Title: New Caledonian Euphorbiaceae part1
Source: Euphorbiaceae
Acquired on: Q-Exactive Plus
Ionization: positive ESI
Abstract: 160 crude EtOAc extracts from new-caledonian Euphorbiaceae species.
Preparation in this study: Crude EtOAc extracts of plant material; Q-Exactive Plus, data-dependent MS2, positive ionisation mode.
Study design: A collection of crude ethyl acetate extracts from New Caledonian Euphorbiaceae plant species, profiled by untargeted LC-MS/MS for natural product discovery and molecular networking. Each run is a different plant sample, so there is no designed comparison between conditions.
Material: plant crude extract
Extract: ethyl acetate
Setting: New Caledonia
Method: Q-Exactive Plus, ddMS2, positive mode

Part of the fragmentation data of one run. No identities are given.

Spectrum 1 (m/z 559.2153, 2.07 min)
81.0881	2
89.0446	3
198.0553	2
388.3584	3
413.1566	4
559.2152	100

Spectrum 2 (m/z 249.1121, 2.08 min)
129.0698	19
131.0855	33
143.0855	10
157.0647	18
159.0803	70
161.0957	22
171.0800	15
187.0752	55
189.0908	28
199.0754	8
204.0779	32
216.0778	13
231.1013	22
249.1118	100

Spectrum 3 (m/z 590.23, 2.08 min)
64.9782	20
109.9697	3
136.1206	4
145.0279	3
397.1255	16
398.1277	4
443.1687	20
444.1679	6
572.3784	6
574.2015	14
590.2285	100

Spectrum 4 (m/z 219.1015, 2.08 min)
129.0699	17
131.0855	30
141.0697	20
157.0647	21
159.0804	29
169.0645	16
174.0674	52
175.0733	18
186.0674	13
189.0909	100
190.0943	27
201.0908	41
202.0942	11
219.1014	41

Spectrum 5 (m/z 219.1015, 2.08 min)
129.0698	13
131.0855	24
141.0698	15
157.0647	17
158.0726	7
159.0804	26
169.0645	13
174.0675	46
175.0747	12
186.0674	11
189.0909	100
190.0941	8
201.0909	37
219.1014	40

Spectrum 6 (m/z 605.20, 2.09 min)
80.9153	99
230.0172	100
359.1242	95

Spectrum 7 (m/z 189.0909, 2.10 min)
63.9996	1
64.0033	4
128.0620	2
129.0700	21
131.0856	5
144.9470	2
157.0648	21
158.0725	5
161.0964	4
174.0675	41
175.0703	3
189.0910	100

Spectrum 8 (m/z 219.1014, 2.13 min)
129.0699	16
131.0855	29
141.0698	18
157.0647	20
159.0804	29
169.0645	14
174.0674	52
175.0737	19
186.0674	13
189.0909	100
190.0942	26
201.0908	41
202.0941	11
219.1014	36

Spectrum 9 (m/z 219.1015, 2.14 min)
129.0698	13
131.0855	25
141.0697	16
157.0647	19
158.0724	6
159.0803	29
169.0645	14
174.0674	47
175.0750	10
186.0672	12
189.0909	100
190.0941	7
201.0908	40
219.1014	39

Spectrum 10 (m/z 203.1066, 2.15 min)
84.9602	3
128.0620	11
143.0493	4
143.0854	39
144.0890	3
160.0515	4
161.0594	7
162.0673	16
171.0802	65
172.0840	6
174.0673	18
175.0751	39
188.0830	19
203.1065	100

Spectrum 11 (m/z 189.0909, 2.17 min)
64.0068	5
128.0621	2
129.0699	24
130.0732	1
131.0855	5
143.0854	1
146.0726	1
157.0647	20
158.0724	5
161.0960	5
173.0596	1
174.0674	42
175.0708	3
189.0908	100

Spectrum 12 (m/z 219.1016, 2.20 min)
129.0698	12
131.0854	27
141.0696	15
157.0646	20
158.0725	8
159.0803	27
169.0644	14
174.0673	48
175.0747	11
186.0672	11
189.0908	100
190.0942	9
201.0907	40
219.1012	40

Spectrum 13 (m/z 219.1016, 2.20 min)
129.0698	18
131.0854	29
141.0697	19
157.0647	18
159.0803	28
169.0645	14
174.0673	52
175.0733	17
186.0673	13
189.0907	100
190.0941	26
201.0907	40
202.0942	12
219.1013	38

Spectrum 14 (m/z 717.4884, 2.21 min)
118.0220	1
141.9442	1
177.1432	1
187.1956	1
309.3047	1
717.4877	100

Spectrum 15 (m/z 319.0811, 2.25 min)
123.0438	4
135.0439	5
139.0389	50
151.0389	100
152.0421	4
153.0548	5
163.0388	27
169.0494	5
181.0494	11
189.0545	9
193.0494	5
195.0652	4
223.0597	3
259.0591	3

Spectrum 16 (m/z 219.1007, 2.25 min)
129.0699	14
131.0856	28
141.0697	17
157.0647	19
158.0724	8
159.0804	30
169.0644	14
170.0722	9
174.0674	53
175.0751	12
186.0678	10
189.0909	100
201.0909	44
219.1008	59

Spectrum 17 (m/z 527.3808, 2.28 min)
96.0810	5
113.1073	3
114.0913	100
132.1016	4
169.1334	3
209.1644	9
227.1748	9
228.1590	41
245.1854	9
322.2482	5
340.2588	6
341.2426	18
358.2691	7
454.3277	4

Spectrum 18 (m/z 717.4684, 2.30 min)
218.8979	1
451.8472	1
711.8403	1
717.4681	100

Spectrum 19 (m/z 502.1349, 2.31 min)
85.0288	3
103.0392	2
114.0916	3
137.0599	2
146.0599	100
147.0636	6
174.0549	16
181.0857	3
192.0650	3
209.0445	16
247.0600	2

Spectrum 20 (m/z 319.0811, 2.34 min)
114.0915	5
123.0442	4
135.0439	5
139.0389	50
151.0388	100
152.0421	5
153.0545	5
163.0388	28
165.0545	4
169.0495	4
181.0493	10
189.0546	8
193.0495	6
231.0656	4

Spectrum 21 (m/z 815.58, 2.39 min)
64.0505	2
64.0544	5
815.5814	100

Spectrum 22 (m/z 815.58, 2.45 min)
379.1858	1
815.5804	100

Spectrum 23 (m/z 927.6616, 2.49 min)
927.6612	100

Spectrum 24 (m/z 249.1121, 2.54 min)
129.0699	22
131.0855	31
143.0853	10
157.0649	17
159.0804	77
161.0960	24
171.0802	17
187.0752	53
189.0910	26
199.0748	8
204.0779	34
216.0781	13
231.1015	22
249.1119	100

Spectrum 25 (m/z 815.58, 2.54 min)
814.5767	100
815.5801	92

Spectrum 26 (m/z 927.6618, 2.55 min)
927.6609	100

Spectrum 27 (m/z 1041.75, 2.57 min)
1040.7456	87
1041.7479	100

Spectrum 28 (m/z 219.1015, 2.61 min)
129.0698	16
131.0855	26
141.0699	17
157.0647	20
158.0730	7
159.0803	28
169.0645	12
174.0673	49
175.0750	13
186.0670	11
189.0550	16
189.0908	100
201.0908	40
219.1011	45

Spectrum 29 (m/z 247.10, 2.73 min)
58.0659	2
72.0814	3
81.0702	1
123.1166	1
175.0390	21
176.0448	2
186.0675	1
189.0540	1
201.0910	6
211.0753	2
214.0618	1
229.0859	34
230.0893	4
247.0965	100

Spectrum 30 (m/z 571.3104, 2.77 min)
114.0918	4
377.2523	3
389.2508	4
496.2727	5
521.2727	37
522.2767	6
539.2831	100
540.2863	16
